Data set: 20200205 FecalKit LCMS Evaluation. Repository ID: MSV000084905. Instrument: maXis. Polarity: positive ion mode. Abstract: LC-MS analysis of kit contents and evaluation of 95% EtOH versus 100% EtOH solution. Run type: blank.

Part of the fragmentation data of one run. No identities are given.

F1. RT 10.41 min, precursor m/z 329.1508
{90.9480, 52}
{95.0138, 7}
{97.0353, 8}
{102.9875, 7}
{107.9430, 7}
{123.0149, 6}
{125.9131, 8}
{135.0542, 14}
{137.0331, 20}
{144.9981, 7}
{158.0832, 6}
{158.9452, 8}
{168.0666, 9}
{168.9611, 7}
{179.0106, 7}
{181.0637, 32}
{197.0615, 35}
{201.9939, 10}
{203.0510, 8}
{205.0262, 7}
{225.0610, 7}
{237.1369, 8}
{255.1045, 13}
{260.1164, 8}
{261.0691, 6}
{268.9865, 11}
{270.0647, 6}
{271.1133, 12}
{281.9468, 9}
{283.0364, 9}
{292.9471, 6}
{323.9702, 7}
{327.1315, 18}
{327.1663, 51}
{327.2401, 10}
{329.1517, 100}

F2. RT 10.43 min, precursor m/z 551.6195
{123.0551, 6}
{124.0248, 12}
{158.9441, 13}
{179.0430, 7}
{181.0577, 9}
{193.0660, 5}
{193.1057, 6}
{205.0270, 6}
{216.9058, 8}
{220.1353, 7}
{223.0793, 11}
{237.0911, 10}
{249.0555, 8}
{251.1210, 5}
{265.1304, 7}
{265.1707, 5}
{267.1116, 7}
{276.9333, 8}
{289.1002, 6}
{291.0597, 9}
{291.9878, 6}
{298.3343, 100}
{299.3423, 32}
{300.3435, 7}
{323.1727, 6}
{337.1561, 6}
{349.1506, 12}
{361.2851, 7}
{379.1947, 8}
{397.2054, 6}
{459.3588, 8}
{495.2718, 7}
{509.2474, 5}
{548.4265, 5}
{549.2953, 8}
{549.3378, 12}

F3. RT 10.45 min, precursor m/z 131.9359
{86.0659, 5}
{103.9292, 3}
{121.9408, 100}
{123.9376, 4}
{131.9372, 88}

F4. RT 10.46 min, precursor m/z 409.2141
{96.8900, 9}
{107.9409, 32}
{115.9361, 10}
{123.0184, 27}
{124.0636, 9}
{144.9676, 9}
{158.9432, 9}
{162.0345, 13}
{162.9782, 18}
{164.0694, 9}
{172.9973, 11}
{175.0931, 10}
{184.9621, 10}
{193.0578, 10}
{193.1021, 10}
{197.9291, 10}
{205.0279, 15}
{209.0650, 16}
{215.0463, 9}
{216.9035, 15}
{221.0908, 13}
{223.0768, 24}
{239.1068, 10}
{251.0844, 15}
{251.1131, 10}
{272.9612, 17}
{285.0923, 17}
{292.2224, 12}
{295.1452, 11}
{340.9486, 10}
{347.1833, 9}
{349.1568, 18}
{351.2062, 15}
{407.1981, 79}
{407.2375, 39}
{409.2120, 100}

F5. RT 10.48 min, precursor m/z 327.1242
{79.9904, 8}
{80.9160, 9}
{90.9473, 100}
{123.0163, 20}
{123.0547, 9}
{137.0192, 8}
{137.0774, 12}
{138.0483, 12}
{139.0145, 8}
{158.9443, 21}
{181.0265, 8}
{183.0472, 16}
{185.0565, 10}
{191.0169, 18}
{192.0108, 8}
{193.0193, 9}
{197.0585, 27}
{197.0973, 9}
{203.0539, 8}
{209.0648, 9}
{211.0732, 13}
{239.0660, 8}
{255.1075, 13}
{257.0207, 8}
{265.1292, 12}
{270.1468, 8}
{280.9628, 8}
{282.2955, 10}
{289.1693, 19}
{291.1423, 8}
{300.1055, 8}
{308.1729, 8}
{309.1768, 8}
{325.1237, 29}
{325.1565, 20}
{325.2195, 10}

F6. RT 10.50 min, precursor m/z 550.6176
{90.9468, 13}
{122.0385, 7}
{122.0696, 6}
{123.0207, 11}
{147.9806, 10}
{158.9393, 7}
{165.0691, 8}
{181.0702, 10}
{193.0320, 12}
{216.9100, 6}
{221.0672, 8}
{224.9736, 6}
{241.0209, 6}
{266.1257, 8}
{271.1058, 8}
{285.3056, 6}
{291.9948, 10}
{296.3178, 10}
{298.3344, 100}
{299.3369, 34}
{314.9678, 6}
{325.1577, 7}
{346.0143, 6}
{352.0898, 8}
{361.1910, 7}
{371.1867, 7}
{381.2876, 6}
{385.1678, 7}
{433.3354, 8}
{489.3041, 9}
{491.9468, 8}
{547.3483, 9}
{547.4158, 9}
{548.2841, 7}
{548.4358, 7}
{548.5132, 9}
